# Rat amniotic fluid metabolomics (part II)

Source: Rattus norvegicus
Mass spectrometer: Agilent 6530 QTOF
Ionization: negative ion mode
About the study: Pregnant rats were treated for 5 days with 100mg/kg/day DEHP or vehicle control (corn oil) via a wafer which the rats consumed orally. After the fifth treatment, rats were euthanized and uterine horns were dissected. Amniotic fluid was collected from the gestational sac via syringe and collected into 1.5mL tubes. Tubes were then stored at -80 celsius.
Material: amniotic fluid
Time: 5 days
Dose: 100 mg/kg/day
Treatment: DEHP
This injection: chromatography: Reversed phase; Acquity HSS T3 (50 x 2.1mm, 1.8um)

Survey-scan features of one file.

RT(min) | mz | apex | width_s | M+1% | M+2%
8.53 | 791.201 | 1.4e3 | 6 | 48 | 36
8.53 | 509.969 | 1.0e3 | 5 | - | -
8.53 | 790.193 | 9.8e2 | 6 | - | -
8.53 | 565.989 | 9.5e2 | 5 | - | -
8.53 | 283.134 | 2.3e3 | 6 | 18 | -
8.53 | 143.086 | 1.7e3 | 5 | - | -
8.53 | 347.301 | 1.6e3 | 4 | - | -
8.53 | 832.221 | 1.4e3 | 6 | - | -
8.53 | 820.138 | 1.2e3 | 5 | - | -
8.53 | 221.132 | 1.2e3 | 5 | - | -
8.53 | 833.207 | 1.1e3 | 4 | - | -
8.54 | 240.146 | 1.0e3 | 5 | - | -
8.55 | 415.128 | 2.4e3 | 9 | - | -
8.55 | 441.123 | 2.0e3 | 8 | 36 | -
8.55 | 479.104 | 1.1e3 | 5 | 31 | -
8.56 | 771.217 | 3.1e3 | 9 | - | -
8.56 | 491.065 | 1.4e3 | 7 | - | -
8.57 | 773.217 | 1.4e3 | 9 | - | -
8.57 | 911.205 | 1.3e3 | 4 | 60 | -
8.57 | 477.097 | 1.0e3 | 8 | - | -
8.58 | 465.066 | 2.7e3 | 10 | - | -
8.58 | 611.068 | 1.8e3 | 5 | - | -
8.58 | 849.230 | 1.7e3 | 4 | 39 | -
8.58 | 544.084 | 1.4e3 | 5 | 25 | -
8.58 | 467.060 | 1.1e3 | 5 | - | -
8.58 | 157.086 | 9.4e2 | 9 | - | -
8.58 | 471.080 | 3.6e3 | 5 | 26 | 47
8.58 | 549.096 | 1.8e3 | 5 | - | -
8.61 | 159.103 | 1.5e3 | 5 | - | -
8.62 | 235.925 | 1.1e3 | 5 | - | -
8.62 | 130.964 | 1.0e3 | 4 | - | -
8.64 | 269.009 | 1.0e3 | 4 | - | -
8.65 | 230.956 | 1.1e3 | 12 | - | -
8.68 | 248.963 | 1.6e3 | 5 | - | -
8.70 | 256.955 | 1.0e3 | 10 | - | -
8.71 | 145.087 | 1.3e3 | 7 | - | -
8.72 | 161.045 | 9.9e2 | 11 | - | -
8.76 | 300.901 | 9.9e2 | 22 | - | -
8.78 | 130.962 | 1.3e3 | 41 | - | -
8.78 | 378.919 | 1.1e3 | 15 | - | -
